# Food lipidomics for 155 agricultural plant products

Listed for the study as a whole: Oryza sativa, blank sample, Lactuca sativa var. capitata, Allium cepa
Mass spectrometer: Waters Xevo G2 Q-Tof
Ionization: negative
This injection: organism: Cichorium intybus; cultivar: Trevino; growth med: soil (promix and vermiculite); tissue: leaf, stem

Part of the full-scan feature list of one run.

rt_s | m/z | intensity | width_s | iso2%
383 | 697.483 | 5.0e2 | 10 | -
383 | 804.571 | 1.6e2 | 3 | -
383 | 756.656 | 7.3e2 | 3 | -
383 | 873.674 | 3.2e2 | 3 | -
383 | 938.536 | 3.1e2 | 7 | -
383 | 106.042 | 3.0e2 | 2 | -
383 | 912.703 | 2.9e2 | 2 | -
383 | 868.611 | 2.0e2 | 2 | -
384 | 729.630 | 4.1e2 | 3 | -
384 | 1125.691 | 1.6e2 | 4 | -
385 | 728.636 | 6.7e2 | 6 | -
385 | 1104.730 | 5.2e2 | 4 | -
385 | 915.690 | 2.9e2 | 4 | -
385 | 107.025 | 2.2e2 | 4 | -
385 | 803.570 | 2.1e2 | 6 | -
385 | 828.587 | 2.0e2 | 4 | -
385 | 486.281 | 1.9e2 | 3 | -
385 | 790.624 | 1.9e2 | 3 | -
385 | 852.639 | 6.8e2 | 4 | -
385 | 755.652 | 5.7e2 | 6 | -
385 | 692.652 | 2.7e2 | 4 | -
386 | 231.932 | 2.1e2 | 4 | -
386 | 603.573 | 1.6e2 | 3 | -
387 | 696.474 | 3.9e2 | 6 | -
387 | 758.634 | 2.6e2 | 3 | -
387 | 1068.745 | 4.3e2 | 1 | -
387 | 937.516 | 4.2e2 | 4 | -
387 | 730.625 | 3.9e2 | 4 | -
387 | 575.505 | 3.4e2 | 3 | -
387 | 142.886 | 2.3e2 | 4 | -
387 | 1443.928 | 2.1e2 | 3 | -
388 | 768.676 | 4.9e2 | 5 | -
388 | 790.640 | 1.7e2 | 2 | -
388 | 148.050 | 1.6e2 | 1 | -
388 | 587.506 | 3.9e2 | 4 | -
388 | 673.478 | 3.8e2 | 2 | -
388 | 1073.775 | 3.6e2 | 1 | -
388 | 1130.735 | 2.7e2 | 4 | -
388 | 873.667 | 4.8e2 | 3 | -
388 | 854.655 | 4.6e2 | 1 | -
388 | 785.665 | 2.7e2 | 1 | -
388 | 531.475 | 2.6e2 | 3 | -
388 | 887.678 | 1.8e2 | 1 | -
388 | 591.540 | 2.7e2 | 3 | -
388 | 915.675 | 2.4e2 | 6 | -
389 | 802.561 | 4.0e2 | 2 | -
389 | 602.518 | 2.5e2 | 2 | -
389 | 1129.744 | 1.6e2 | 4 | -
389 | 1095.781 | 1.6e2 | 2 | -
389 | 886.695 | 3.8e2 | 6 | -
389 | 730.633 | 2.2e2 | 2 | -
389 | 1442.917 | 4.6e2 | 2 | -
389 | 874.681 | 3.4e2 | 4 | -
389 | 137.009 | 2.4e2 | 1 | -
389 | 669.446 | 7.0e2 | 9 | -
389 | 691.443 | 3.8e2 | 3 | -
390 | 842.579 | 3.1e2 | 3 | -
390 | 142.881 | 2.6e2 | 10 | -
390 | 195.812 | 2.4e2 | 3 | -
390 | 871.622 | 7.3e2 | 9 | -
390 | 696.463 | 4.2e2 | 2 | -
390 | 826.576 | 3.4e2 | 2 | -
390 | 201.959 | 1.7e2 | 2 | -
390 | 616.537 | 5.7e2 | 3 | -
390 | 914.683 | 4.0e2 | 7 | -
390 | 197.806 | 3.3e2 | 2 | -
390 | 106.041 | 2.5e2 | 6 | -
390 | 939.532 | 2.3e2 | 4 | -
390 | 678.543 | 2.3e2 | 2 | -
390 | 900.694 | 1.6e2 | 5 | -
390 | 134.037 | 1.6e2 | 9 | -
390 | 1441.918 | 5.6e2 | 5 | -
390 | 834.525 | 2.2e2 | 3 | -
391 | 587.513 | 2.9e2 | 8 | -
391 | 951.527 | 1.6e2 | 4 | -
391 | 928.702 | 1.6e2 | 5 | -
391 | 670.449 | 3.8e2 | 9 | -
391 | 320.721 | 2.9e2 | 4 | -
392 | 908.693 | 5.3e2 | 4 | -
392 | 685.507 | 4.2e2 | 7 | -
392 | 689.363 | 3.5e2 | 5 | -
392 | 928.714 | 3.3e2 | 7 | -
393 | 868.620 | 3.8e2 | 5 | -
393 | 842.600 | 3.5e2 | 9 | -
394 | 645.419 | 5.4e2 | 5 | -
395 | 706.332 | 4.7e2 | 5 | -
395 | 159.977 | 2.5e2 | 8 | -
395 | 1057.774 | 2.4e2 | 9 | -
395 | 635.498 | 2.0e2 | 5 | -
395 | 465.467 | 6.0e2 | 4 | -
395 | 1442.937 | 3.3e2 | 5 | -
395 | 134.892 | 2.9e2 | 8 | -
395 | 588.515 | 2.4e2 | 7 | -
396 | 630.501 | 6.7e2 | 4 | -
396 | 868.600 | 2.7e2 | 6 | -
396 | 673.482 | 2.6e2 | 5 | -
397 | 740.678 | 6.3e2 | 4 | -
397 | 542.529 | 3.7e2 | 9 | -
397 | 102.936 | 3.0e2 | 4 | -
397 | 543.542 | 3.8e2 | 7 | -
